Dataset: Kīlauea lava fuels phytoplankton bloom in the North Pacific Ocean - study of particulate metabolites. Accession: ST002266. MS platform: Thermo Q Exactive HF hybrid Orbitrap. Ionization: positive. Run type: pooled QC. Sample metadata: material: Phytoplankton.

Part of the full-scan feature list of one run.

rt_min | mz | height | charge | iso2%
0.52 | 123.0406 | 3.1e7 | - | -
0.52 | 94.0457 | 4.4e6 | - | -
0.52 | 141.0510 | 3.0e6 | - | -
0.52 | 164.0670 | 1.7e6 | - | -
0.52 | 111.0921 | 1.2e6 | - | -
0.52 | 136.0620 | 1.1e6 | - | -
0.52 | 111.0206 | 1.4e6 | - | -
0.53 | 118.0654 | 1.8e6 | 1 | -
0.56 | 118.0655 | 1.9e6 | 1 | -
0.56 | 212.0741 | 1.6e6 | 1 | -
0.56 | 100.0762 | 1.2e6 | - | -
0.56 | 93.0220 | 1.1e6 | - | -
0.56 | 94.0060 | 9.9e5 | - | -
0.56 | 115.0757 | 7.8e5 | - | -
0.56 | 129.0912 | 7.4e5 | - | -
0.57 | 143.0397 | 3.4e6 | - | -
0.57 | 158.0030 | 2.9e6 | - | -
0.57 | 120.0238 | 2.7e6 | - | -
0.57 | 144.9822 | 2.1e6 | - | -
0.57 | 130.0081 | 1.7e6 | - | -
0.57 | 146.9804 | 9.3e5 | - | -
0.57 | 102.0918 | 8.2e5 | 1 | -
0.58 | 159.0172 | 2.7e6 | - | -
0.58 | 117.9908 | 1.3e6 | - | -
0.59 | 151.0354 | 3.7e8 | 1 | 15
0.59 | 128.0195 | 1.2e8 | 1 | 15
0.59 | 110.0091 | 5.9e7 | 1 | 14
0.59 | 152.0362 | 3.9e7 | 1 | 7
0.59 | 167.0130 | 3.7e7 | 1 | -
0.59 | 125.9865 | 3.4e7 | 1 | -
0.59 | 265.0160 | 2.3e7 | - | -
0.59 | 241.9999 | 1.6e7 | - | -
0.59 | 129.0203 | 1.4e7 | 1 | -
0.59 | 211.0039 | 1.3e7 | - | -
0.59 | 143.9970 | 1.2e7 | - | -
0.59 | 199.4959 | 7.6e6 | 2 | -
0.59 | 259.4644 | 7.2e6 | 2 | -
0.59 | 180.0731 | 7.1e6 | 2 | -
0.59 | 111.0099 | 6.5e6 | - | -
0.59 | 211.5044 | 6.5e6 | - | -
0.59 | 146.0300 | 6.4e6 | - | -
0.59 | 212.0023 | 5.9e6 | - | -
0.59 | 218.9926 | 5.0e6 | - | -
0.59 | 260.4630 | 4.3e6 | 2 | -
0.59 | 91.5430 | 3.4e6 | - | -
0.59 | 267.4531 | 3.2e6 | 2 | -
0.59 | 207.4846 | 2.9e6 | - | -
0.59 | 262.0499 | 2.7e6 | - | -
0.59 | 278.9609 | 2.1e6 | - | -
0.59 | 351.4542 | 2.1e6 | - | -
0.59 | 165.0511 | 1.8e6 | - | -
0.59 | 105.0038 | 1.8e6 | - | -
0.59 | 102.9708 | 1.7e6 | - | -
0.59 | 351.9546 | 1.7e6 | - | -
0.59 | 208.0396 | 1.4e6 | - | -
0.59 | 299.4745 | 1.4e6 | - | -
0.59 | 339.9287 | 1.4e6 | - | -
0.59 | 281.4507 | 1.2e6 | - | -
0.59 | 268.4516 | 1.2e6 | - | -
0.59 | 148.0276 | 1.1e6 | - | -
0.59 | 200.9948 | 8.0e5 | - | -
0.60 | 123.0406 | 4.8e8 | 1 | 15
0.60 | 94.0457 | 1.5e8 | 1 | -
0.60 | 164.0670 | 6.7e7 | 1 | 15
0.60 | 124.0414 | 6.2e7 | 1 | 5
0.60 | 102.0344 | 5.3e7 | - | -
0.60 | 100.0249 | 5.2e7 | 1 | 20
0.60 | 95.0444 | 3.3e7 | - | -
0.60 | 97.9919 | 2.8e7 | - | -
0.60 | 94.5461 | 1.9e7 | - | -
0.60 | 90.5265 | 1.7e7 | - | -
0.60 | 139.0180 | 1.4e7 | 1 | -
0.60 | 192.0620 | 1.3e7 | 1 | 15
0.60 | 169.0460 | 8.5e6 | - | -
0.60 | 142.0519 | 8.4e6 | - | -
0.60 | 101.0257 | 7.7e6 | - | -
0.60 | 270.9723 | 6.0e6 | - | -
0.60 | 103.0508 | 5.7e6 | - | -
0.60 | 102.5360 | 5.3e6 | - | -
0.60 | 111.0396 | 5.2e6 | - | -
0.60 | 122.5475 | 3.3e6 | - | -
0.60 | 271.9724 | 2.7e6 | - | -
0.60 | 101.0534 | 2.6e6 | - | -
0.60 | 168.5651 | 2.6e6 | - | -
0.60 | 338.9296 | 2.2e6 | - | -
0.60 | 272.9696 | 2.2e6 | - | -
0.60 | 352.4532 | 2.0e6 | - | -
0.60 | 134.0005 | 1.8e6 | - | -
0.60 | 104.0308 | 1.4e6 | - | -
0.60 | 91.0281 | 1.3e6 | - | -
0.60 | 105.4925 | 1.2e6 | - | -
0.60 | 109.5609 | 1.1e6 | - | -
0.60 | 104.0496 | 9.8e5 | - | -
0.60 | 104.9083 | 9.7e5 | - | -
0.60 | 279.9600 | 8.7e5 | - | -
0.60 | 114.5587 | 8.5e5 | - | -
0.60 | 98.5507 | 8.4e5 | - | -
0.60 | 265.9668 | 7.9e5 | - | -
0.61 | 154.0135 | 1.0e8 | 2 | -
0.61 | 141.0510 | 6.9e7 | 1 | 16
